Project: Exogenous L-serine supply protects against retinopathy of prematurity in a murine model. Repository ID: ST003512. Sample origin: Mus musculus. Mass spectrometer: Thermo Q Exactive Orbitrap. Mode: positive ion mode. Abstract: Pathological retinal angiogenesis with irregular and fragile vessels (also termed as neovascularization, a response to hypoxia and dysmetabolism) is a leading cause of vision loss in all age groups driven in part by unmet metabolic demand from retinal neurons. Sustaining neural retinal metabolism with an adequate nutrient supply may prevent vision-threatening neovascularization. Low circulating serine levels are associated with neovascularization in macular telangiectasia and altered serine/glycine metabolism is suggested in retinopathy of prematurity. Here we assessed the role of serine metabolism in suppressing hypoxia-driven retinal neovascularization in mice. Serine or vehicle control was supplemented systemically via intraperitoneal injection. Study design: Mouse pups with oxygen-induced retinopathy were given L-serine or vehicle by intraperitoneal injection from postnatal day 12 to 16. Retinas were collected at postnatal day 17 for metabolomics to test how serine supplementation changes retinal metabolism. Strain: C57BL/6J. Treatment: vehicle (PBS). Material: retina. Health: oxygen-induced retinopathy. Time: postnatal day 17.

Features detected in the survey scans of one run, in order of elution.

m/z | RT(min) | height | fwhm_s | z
242.9720 | 21.31 | 3.5e4 | 71 | -
230.0491 | 21.41 | 2.2e4 | 68 | -
340.8811 | 21.43 | 2.7e4 | 39 | -
168.9455 | 21.45 | 5.0e4 | 48 | -
234.9170 | 21.48 | 1.0e5 | 43 | -
175.1184 | 21.48 | 5.1e4 | 174 | -
164.9296 | 21.48 | 3.5e4 | 55 | -
274.9093 | 21.52 | 5.9e4 | 39 | -
268.8924 | 21.52 | 2.6e4 | 46 | -
191.1383 | 21.55 | 7.1e4 | 15 | 1
240.9174 | 21.55 | 2.7e4 | 53 | -
144.9503 | 21.57 | 2.3e4 | 28 | -
175.1436 | 21.62 | 5.3e4 | 53 | -
290.8832 | 21.62 | 3.7e4 | 12 | -
250.8909 | 21.64 | 7.0e4 | 11 | -
184.9194 | 21.64 | 3.7e4 | 10 | -
218.8949 | 21.64 | 2.6e4 | 11 | -
372.8289 | 21.64 | 2.3e4 | 7 | -
306.8571 | 21.66 | 4.2e4 | 7 | -
234.8686 | 21.68 | 2.2e4 | 13 | -
370.7526 | 21.75 | 2.3e4 | 7 | -
298.8125 | 21.78 | 1.7e5 | 16 | 1
314.7863 | 21.78 | 7.5e4 | 7 | -
138.9191 | 21.78 | 6.8e4 | 17 | -
354.7788 | 21.78 | 6.3e4 | 9 | -
263.0816 | 21.78 | 6.2e4 | 65 | -
420.7507 | 21.78 | 4.8e4 | 9 | -
436.7246 | 21.78 | 3.5e4 | 7 | -
232.8409 | 21.78 | 2.9e4 | 13 | -
316.7845 | 21.78 | 2.7e4 | 7 | -
398.7688 | 21.78 | 2.2e4 | 9 | -
356.7767 | 21.78 | 2.2e4 | 9 | -
338.8048 | 21.80 | 7.4e4 | 22 | -
340.8029 | 21.80 | 2.3e4 | 24 | -
460.7430 | 21.80 | 2.2e4 | 18 | -
96.9280 | 21.90 | 2.4e5 | 21 | -
216.8670 | 21.90 | 1.3e5 | 19 | -
404.7765 | 21.90 | 4.8e4 | 93 | -
510.7406 | 21.92 | 3.3e4 | 11 | -
218.8651 | 21.92 | 3.1e4 | 37 | -
444.7690 | 21.92 | 3.0e4 | 83 | -
78.9432 | 21.95 | 2.7e4 | 15 | -
87.0921 | 21.98 | 6.9e4 | 9 | -
324.8289 | 21.98 | 5.8e4 | 28 | -
105.9536 | 21.98 | 4.4e4 | 60 | -
243.1567 | 21.98 | 3.5e4 | 14 | -
152.9478 | 21.98 | 2.2e4 | 19 | -
128.9793 | 22.00 | 1.9e5 | 6 | -
144.9581 | 22.00 | 1.5e5 | 8 | -
103.9554 | 22.00 | 1.1e5 | 48 | -
202.8911 | 22.00 | 8.4e4 | 27 | -
328.8648 | 22.00 | 5.9e4 | 21 | -
390.8006 | 22.00 | 3.5e4 | 23 | -
218.8946 | 22.00 | 2.8e4 | 31 | -
145.0130 | 22.00 | 2.7e4 | 19 | -
128.9264 | 22.03 | 2.4e5 | 6 | -
268.8626 | 22.03 | 2.0e5 | 24 | -
366.8206 | 22.03 | 5.6e4 | 27 | -
430.7930 | 22.03 | 2.6e4 | 24 | -
84.6756 | 22.03 | 2.4e4 | 11 | -
434.8290 | 22.05 | 8.6e4 | 17 | -
518.8109 | 22.05 | 4.3e4 | 13 | -
600.7303 | 22.05 | 3.2e4 | 16 | -
352.8447 | 22.05 | 2.4e4 | 18 | -
706.6950 | 22.05 | 2.4e4 | 14 | -
251.0312 | 22.05 | 2.3e4 | 24 | -
250.9621 | 22.05 | 2.2e4 | 16 | -
229.0494 | 22.08 | 1.1e5 | 24 | -
568.7831 | 22.08 | 7.5e4 | 11 | -
436.8397 | 22.08 | 6.2e4 | 11 | -
252.9272 | 22.08 | 4.2e4 | 9 | -
359.2389 | 22.08 | 4.0e4 | 13 | -
464.8815 | 22.08 | 3.9e4 | 10 | -
228.9089 | 22.08 | 3.6e4 | 14 | -
580.8118 | 22.08 | 3.0e4 | 14 | -
162.9283 | 22.08 | 2.9e4 | 24 | -
78.3571 | 22.08 | 2.6e4 | 16 | -
686.7755 | 22.08 | 2.5e4 | 14 | -
608.8016 | 22.08 | 2.5e4 | 7 | -
284.8661 | 22.08 | 2.4e4 | 11 | -
452.8135 | 22.08 | 2.4e4 | 16 | -
133.9950 | 22.08 | 2.2e4 | 13 | -
88.4583 | 22.08 | 2.2e4 | 10 | -
296.9170 | 22.10 | 1.9e5 | 11 | -
446.8449 | 22.10 | 1.9e5 | 9 | -
478.7928 | 22.10 | 1.8e5 | 14 | -
312.8908 | 22.10 | 1.7e5 | 14 | -
418.8549 | 22.10 | 1.7e5 | 13 | -
330.8754 | 22.10 | 1.4e5 | 14 | -
402.8811 | 22.10 | 1.4e5 | 11 | -
502.8110 | 22.10 | 1.2e5 | 11 | -
518.7852 | 22.10 | 1.0e5 | 11 | -
424.8629 | 22.10 | 9.4e4 | 11 | -
486.8375 | 22.10 | 8.6e4 | 9 | -
480.8554 | 22.10 | 7.9e4 | 11 | -
502.8370 | 22.10 | 7.3e4 | 11 | -
584.7569 | 22.10 | 7.0e4 | 14 | -
346.8493 | 22.10 | 7.0e4 | 14 | -
486.8631 | 22.10 | 7.0e4 | 9 | -
380.8991 | 22.10 | 6.9e4 | 10 | -
